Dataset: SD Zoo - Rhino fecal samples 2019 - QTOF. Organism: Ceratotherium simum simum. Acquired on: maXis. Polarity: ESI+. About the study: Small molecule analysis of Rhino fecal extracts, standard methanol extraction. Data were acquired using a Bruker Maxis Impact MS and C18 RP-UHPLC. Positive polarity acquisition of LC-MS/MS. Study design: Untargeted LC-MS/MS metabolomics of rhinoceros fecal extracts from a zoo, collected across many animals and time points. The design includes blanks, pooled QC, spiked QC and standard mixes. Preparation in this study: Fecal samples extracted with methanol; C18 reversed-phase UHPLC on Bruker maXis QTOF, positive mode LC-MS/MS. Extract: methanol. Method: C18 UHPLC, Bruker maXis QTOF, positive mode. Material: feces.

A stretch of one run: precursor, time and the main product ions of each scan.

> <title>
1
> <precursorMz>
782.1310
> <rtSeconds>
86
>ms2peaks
144.0815:999|145.0822:36|161.1084:170|162.1117:24|622.0291:198

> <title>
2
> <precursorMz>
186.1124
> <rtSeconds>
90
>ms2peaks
89.0395:109|116.0494:382|119.0550:31|134.0652:30|138.0556:42|
144.0446:576|162.0555:999

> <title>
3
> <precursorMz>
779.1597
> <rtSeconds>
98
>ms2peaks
144.0805:35|190.0483:156|212.0316:999|213.0365:145|230.0420:60|
234.0120:35|401.0736:27|403.0431:36|592.0897:48

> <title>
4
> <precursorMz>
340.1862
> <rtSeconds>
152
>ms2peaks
122.0599:59|123.0567:103|136.0755:61|150.0910:78|156.0778:45|
162.0912:51|164.0680:48|176.0677:48|180.1033:112|181.1028:43|
194.0827:49|223.1081:999|224.1135:57|228.1121:44

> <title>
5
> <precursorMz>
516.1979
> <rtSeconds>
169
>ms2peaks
156.0782:29|267.1164:49|273.1216:25|285.1211:33|295.1106:125|
296.1125:42|311.1038:37|313.1188:999|314.1233:259|315.1298:30|
339.1004:196|340.1043:57|454.1968:66|514.2662:45

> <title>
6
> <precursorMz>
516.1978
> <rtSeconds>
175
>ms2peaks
110.0728:26|148.0753:46|166.0504:24|267.1146:38|295.1066:116|
296.1128:30|313.1183:999|314.1214:212|315.1272:43|339.0988:137|
340.1010:48|357.1115:23|454.1991:38|514.2731:35

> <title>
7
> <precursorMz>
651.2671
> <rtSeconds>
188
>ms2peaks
140.0704:406|142.0862:520|148.0767:398|164.0708:283|182.0815:574|
287.1400:999|288.1400:159|303.1332:436|313.1210:124|321.1447:993|
322.1483:179|323.1568:136|329.1477:137|609.2911:171

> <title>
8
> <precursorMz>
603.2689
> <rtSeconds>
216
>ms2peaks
227.0594:264|245.0704:394|246.0732:87|257.1290:33|263.0809:743|
264.0872:49|281.0931:29|311.1490:23|415.1638:999|416.1673:224|
417.1745:51|418.1664:25|419.1647:39|433.1732:72

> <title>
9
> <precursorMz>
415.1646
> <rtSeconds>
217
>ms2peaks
133.1002:44|209.0490:170|227.0598:575|228.0620:60|245.0701:999|
246.0756:95|263.0806:735|264.0854:110|281.0951:49|367.1797:67|
412.2735:62|413.2081:50|413.2515:140|415.1602:45

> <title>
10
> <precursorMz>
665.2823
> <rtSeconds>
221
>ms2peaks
140.0700:43|261.1256:58|287.1397:72|295.0994:44|296.1015:49|
303.1340:350|304.1385:75|313.1197:42|317.1484:47|320.1372:70|
335.1606:999|336.1624:177|448.1895:48|482.2295:45

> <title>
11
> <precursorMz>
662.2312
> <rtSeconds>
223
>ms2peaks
249.0905:34|267.1018:242|268.1050:44|285.1124:33|295.0965:999|
296.1005:187|297.1021:27|313.1065:84

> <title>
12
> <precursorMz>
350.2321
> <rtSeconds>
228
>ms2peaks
105.0713:101|150.0920:122|178.0868:151|225.0914:130|230.1534:736|
231.1583:122|248.1645:172|249.0915:136|267.1012:353|288.1642:125|
295.0971:137|332.2194:123|348.2167:987|350.2316:999

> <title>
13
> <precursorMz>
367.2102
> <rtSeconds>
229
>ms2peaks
112.0772:91|120.0801:83|124.0792:107|148.0773:93|149.0579:84|
185.1003:85|248.1638:130|266.1749:97|348.2166:183|349.2039:149|
365.1590:111|365.1971:214|365.2387:95|367.2100:999

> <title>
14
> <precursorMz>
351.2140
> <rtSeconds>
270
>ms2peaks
133.1029:40|145.1038:34|146.0623:46|147.0815:32|176.1090:32|
191.1405:34|203.1084:31|289.1864:30|290.1756:33|293.1344:57|
335.2143:45|349.1970:70|349.2573:40|351.2143:999

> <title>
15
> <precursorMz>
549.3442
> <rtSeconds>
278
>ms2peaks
285.1626:22|299.1757:480|300.1841:999|301.1872:199|424.2593:87|
425.2651:170|426.2718:53|547.3328:34|549.3449:286

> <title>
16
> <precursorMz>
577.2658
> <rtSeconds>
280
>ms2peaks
295.1094:320|296.1175:349|297.1190:142|312.1130:115|313.1191:459|
314.1209:117|349.2007:109|351.2137:186|436.1846:602|437.1884:183|
452.1830:168|574.3149:84|575.3701:999|577.2676:166

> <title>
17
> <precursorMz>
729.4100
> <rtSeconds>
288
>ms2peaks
269.1062:106|287.1171:171|288.1184:33|305.1273:517|306.1317:61|
323.1409:45|499.2581:999|500.2610:269|501.2647:56|517.2694:38

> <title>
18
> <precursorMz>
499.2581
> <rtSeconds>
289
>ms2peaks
173.1299:32|231.0931:33|251.0979:70|269.1066:382|270.1116:33|
287.1168:681|288.1187:91|305.1274:999|306.1318:155|307.1350:41|
323.1379:113|386.2707:69|404.2803:59|499.2610:104

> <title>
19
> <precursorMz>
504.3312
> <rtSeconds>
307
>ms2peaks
107.0894:91|159.1179:172|171.1176:101|185.1338:147|219.1354:92|
233.1538:99|484.3092:110|485.3127:100|486.3190:160|488.3006:93|
501.3234:147|502.3210:130|502.3503:150|504.3306:999

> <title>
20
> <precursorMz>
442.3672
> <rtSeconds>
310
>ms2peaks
119.0852:170|121.1025:123|143.0871:91|145.1019:111|147.1171:90|
163.1484:95|175.1475:153|185.1335:94|189.1649:94|199.1491:118|
201.1654:107|215.1790:102|427.3178:90|442.3681:999

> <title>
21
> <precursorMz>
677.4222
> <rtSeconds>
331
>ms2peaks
193.0782:49|197.0834:47|333.2069:95|351.2155:102|367.2110:73|
415.1945:47|495.3087:50|657.4153:70|659.3916:54|674.4392:58|
674.4945:48|675.3115:61|675.4100:298|677.4228:999

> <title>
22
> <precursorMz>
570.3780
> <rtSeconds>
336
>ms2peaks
123.0416:73|133.0992:52|151.1104:57|167.0722:62|175.1472:57|
188.1062:52|237.1080:54|244.1347:52|251.1279:68|295.1498:50|
466.3317:89|567.3409:78|568.3780:49|570.3788:999

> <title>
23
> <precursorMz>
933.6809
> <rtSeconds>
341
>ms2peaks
175.1503:150|177.1640:999|178.1664:185|189.1637:158|199.1516:99|
203.1776:188|219.1774:112|265.1789:148|395.3332:191|423.3306:79|
441.3358:817|442.3434:251|459.3495:85|481.3311:159

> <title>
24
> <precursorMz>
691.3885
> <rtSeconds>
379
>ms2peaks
93.0714:42|123.0426:43|195.0996:43|211.0924:36|275.1967:41|
335.1981:47|381.2387:42|407.1801:43|506.2719:42|619.3328:166|
620.3343:42|671.4357:40|689.3937:60|691.3862:999

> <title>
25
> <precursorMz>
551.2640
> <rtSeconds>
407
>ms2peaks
157.1028:31|279.1200:43|319.2241:28|479.2423:55|492.2130:51|
505.2339:34|506.2228:27|507.2411:50|508.2445:37|509.2141:33|
521.2794:32|524.2393:42|549.3702:38|551.2604:999

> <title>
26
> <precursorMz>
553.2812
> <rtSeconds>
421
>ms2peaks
123.0430:29|453.2643:26|465.2202:33|479.2722:38|481.2968:42|
492.2466:42|509.2509:32|522.2238:122|523.2719:150|525.2800:72|
531.3012:65|550.3758:27|551.2661:999|553.2827:992

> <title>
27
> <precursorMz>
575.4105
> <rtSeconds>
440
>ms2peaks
123.0427:55|132.8898:28|137.0595:35|139.0743:25|177.1647:25|
237.1072:32|287.1609:27|517.3268:32|535.3447:28|557.2673:25|
572.4124:30|573.3387:31|573.3822:40|575.4117:999

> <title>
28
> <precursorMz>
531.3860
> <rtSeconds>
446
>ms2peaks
123.0419:29|137.0575:19|161.1338:20|181.0805:16|237.1146:17|
277.1401:16|529.2502:19|529.3812:21|531.3869:999

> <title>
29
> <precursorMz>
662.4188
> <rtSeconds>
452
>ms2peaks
222.1105:59|263.1402:39|349.2070:34|363.1893:33|377.2048:37|
462.2599:128|476.2728:207|477.2761:70|534.3218:52|548.3346:64|
589.3585:487|590.3610:177|591.3655:42|662.4188:999

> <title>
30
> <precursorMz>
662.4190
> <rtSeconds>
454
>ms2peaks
222.1099:57|335.1961:43|377.2035:46|435.2502:29|462.2590:99|
463.2623:31|476.2738:182|477.2795:40|534.3192:45|548.3320:79|
589.3577:481|590.3601:180|591.3641:31|662.4179:999

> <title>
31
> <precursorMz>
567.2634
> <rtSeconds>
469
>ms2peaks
209.0797:43|237.1095:117|450.2472:44|495.2738:159|510.2251:99|
523.2776:220|524.2411:202|526.2526:45|538.2617:77|539.2758:151|
540.2623:47|541.2725:51|565.2687:110|567.2619:999

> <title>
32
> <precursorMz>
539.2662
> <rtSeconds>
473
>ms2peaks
181.0869:19|195.0978:20|235.1296:24|237.1129:42|251.1207:30|
279.1602:23|291.1580:25|295.1510:27|480.2536:47|481.2607:23|
521.2529:21|537.2531:33|537.3810:34|539.2660:999

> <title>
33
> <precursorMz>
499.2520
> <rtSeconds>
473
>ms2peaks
123.0417:743|137.0570:397|181.0824:457|187.1469:397|209.0789:700|
223.0951:410|233.1584:435|235.1269:444|237.1121:636|251.1275:389|
293.1702:397|369.1896:470|497.3579:999|499.2550:512

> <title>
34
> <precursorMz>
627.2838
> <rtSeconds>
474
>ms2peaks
137.0565:155|164.0816:104|493.2628:139|521.2603:106|538.2545:176|
540.2751:403|565.2446:135|567.2589:337|568.2667:154|583.2970:159|
609.2631:119|624.0290:210|625.2699:324|627.2791:999

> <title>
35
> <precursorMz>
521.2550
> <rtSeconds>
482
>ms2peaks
433.2048:10|433.2458:14|434.2454:13|447.2158:9|448.2199:8|
449.2689:43|462.2433:51|463.2486:22|492.2226:9|493.2556:27|
494.2614:18|507.2268:7|519.2622:199|521.2551:999

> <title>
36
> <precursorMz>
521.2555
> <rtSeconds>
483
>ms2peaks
433.2018:10|435.2536:8|448.2266:9|449.2738:40|450.2768:16|
461.2294:11|462.2417:44|463.2466:19|478.2396:9|493.2589:37|
494.2640:16|506.2251:11|519.2611:117|521.2558:999

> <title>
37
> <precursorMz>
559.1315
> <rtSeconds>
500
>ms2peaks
81.0723:39|113.0613:49|181.0834:55|195.0965:44|223.0657:110|
223.0958:65|224.0663:39|237.1102:73|251.1976:40|295.1543:95|
357.0681:57|358.0669:48|557.2864:83|559.1282:999

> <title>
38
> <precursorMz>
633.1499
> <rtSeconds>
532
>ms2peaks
123.0419:65|137.0542:84|181.0846:51|197.0795:45|223.0649:51|
237.1091:102|251.1252:54|286.0138:45|295.1502:84|327.1393:45|
329.2411:45|355.0747:47|631.3340:71|633.1509:999

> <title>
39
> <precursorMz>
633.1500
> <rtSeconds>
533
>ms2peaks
123.0407:119|137.0570:32|179.0665:29|181.0828:35|193.0894:33|
197.0808:50|211.0953:41|224.0655:31|237.1124:35|295.1528:46|
329.2451:36|355.0722:33|357.0750:41|633.1494:999

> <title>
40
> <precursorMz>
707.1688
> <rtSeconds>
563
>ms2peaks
123.0418:18|195.1001:22|223.0623:20|225.0470:21|237.1089:19|
287.0085:19|301.0613:29|323.1446:21|355.0733:36|356.0687:28|
357.0650:31|359.0232:34|369.1815:20|707.1680:999

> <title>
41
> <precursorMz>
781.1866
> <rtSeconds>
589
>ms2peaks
123.0409:46|195.0995:23|209.0780:22|225.0679:22|237.1065:24|
355.0721:70|356.0709:71|357.0712:64|358.0636:30|359.0303:23|
371.1105:39|372.1021:25|373.0908:22|781.1877:999

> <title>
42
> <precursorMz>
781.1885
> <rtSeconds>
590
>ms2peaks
123.0415:31|197.0773:37|209.0789:31|225.0485:31|237.1110:52|
283.1193:31|299.0605:38|301.0606:34|311.1459:31|355.0684:34|
356.0704:35|358.0695:45|361.0286:40|781.1866:999

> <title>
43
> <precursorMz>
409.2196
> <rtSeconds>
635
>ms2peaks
123.0425:343|177.0902:224|179.0693:632|179.1034:210|181.0802:209|
195.1005:258|209.0787:281|223.0941:380|237.1112:999|295.1507:262|
351.1754:414|407.2012:360|407.2448:209|409.2207:599

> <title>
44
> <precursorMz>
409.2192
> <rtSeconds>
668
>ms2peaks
123.0417:512|177.0877:182|179.0684:428|195.1027:172|209.0791:195|
223.0940:424|235.1296:176|237.1110:999|277.1407:165|295.1531:371|
351.1794:459|407.2031:285|407.2403:217|409.2194:435

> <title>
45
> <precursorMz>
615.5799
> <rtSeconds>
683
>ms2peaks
123.0426:145|181.0833:60|195.1034:74|209.0759:59|237.1134:106|
239.1259:46|293.1754:50|295.1514:51|311.1436:52|329.1571:46|
341.1586:45|351.1788:45|613.3301:45|615.5797:999

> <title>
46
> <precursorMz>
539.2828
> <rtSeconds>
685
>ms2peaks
123.0419:232|179.0686:116|181.0845:147|195.0987:144|235.1313:118|
237.1118:284|251.1270:109|281.2946:165|282.2793:999|283.2828:258|
295.1531:155|299.3060:222|537.2634:124|537.2979:111

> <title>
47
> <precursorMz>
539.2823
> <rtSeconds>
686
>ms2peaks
123.0418:255|137.0577:146|179.0672:163|181.0849:178|195.0988:220|
197.0792:173|237.1102:369|251.1247:180|281.2947:157|282.2799:999|
283.2812:296|295.1536:227|299.3047:186|537.3038:150

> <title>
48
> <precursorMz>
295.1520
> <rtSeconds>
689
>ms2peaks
90.9765:251|123.0400:176|158.9622:58|179.0682:999|180.0709:67|
195.1003:244|235.0935:287|235.1301:76|236.1010:54|237.1100:960|
238.1098:157|293.1364:94|293.1757:70|295.1511:167

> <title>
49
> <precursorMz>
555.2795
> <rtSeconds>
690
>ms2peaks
123.0415:775|181.0832:639|193.0839:333|195.0999:379|197.0796:311|
226.9515:254|235.1310:270|237.1102:999|251.1272:301|293.1379:333|
295.1483:360|311.1450:487|552.6331:337|553.2908:275

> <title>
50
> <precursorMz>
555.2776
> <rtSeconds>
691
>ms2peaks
123.0424:999|137.0582:408|179.0684:381|181.0829:656|193.0812:455|
195.0997:434|211.0946:420|237.1089:703|251.1251:553|295.1515:606|
311.1471:558|351.1762:428|553.2958:437|555.2719:395

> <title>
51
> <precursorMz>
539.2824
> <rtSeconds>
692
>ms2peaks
123.0419:424|181.0825:406|193.0838:210|195.1009:221|197.0787:174|
235.1330:276|237.1102:495|251.1253:321|282.2793:999|295.1518:396|
409.2222:185|537.2649:222|537.3076:237|539.2905:269

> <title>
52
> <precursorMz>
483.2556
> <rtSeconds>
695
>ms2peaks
123.0415:601|179.0683:393|179.1051:216|181.0830:445|193.0849:250|
195.0994:428|209.0780:259|221.1166:246|235.1306:249|237.1100:999|
251.1264:250|295.1530:510|481.2700:332|483.2551:352

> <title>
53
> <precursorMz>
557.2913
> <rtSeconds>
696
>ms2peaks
123.0415:999|137.0580:328|158.9640:301|179.0702:298|193.0853:307|
195.0995:539|197.0788:441|226.9519:382|235.1324:279|237.1106:809|
253.1071:300|311.1487:360|351.1779:345|555.3055:291

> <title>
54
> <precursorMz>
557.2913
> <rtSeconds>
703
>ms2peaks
123.0410:999|137.0580:462|158.9648:456|177.0896:341|179.0689:451|
181.0834:916|193.0845:487|195.0993:512|197.0787:414|226.9504:511|
237.1111:922|295.1511:688|311.1489:431|555.3134:425
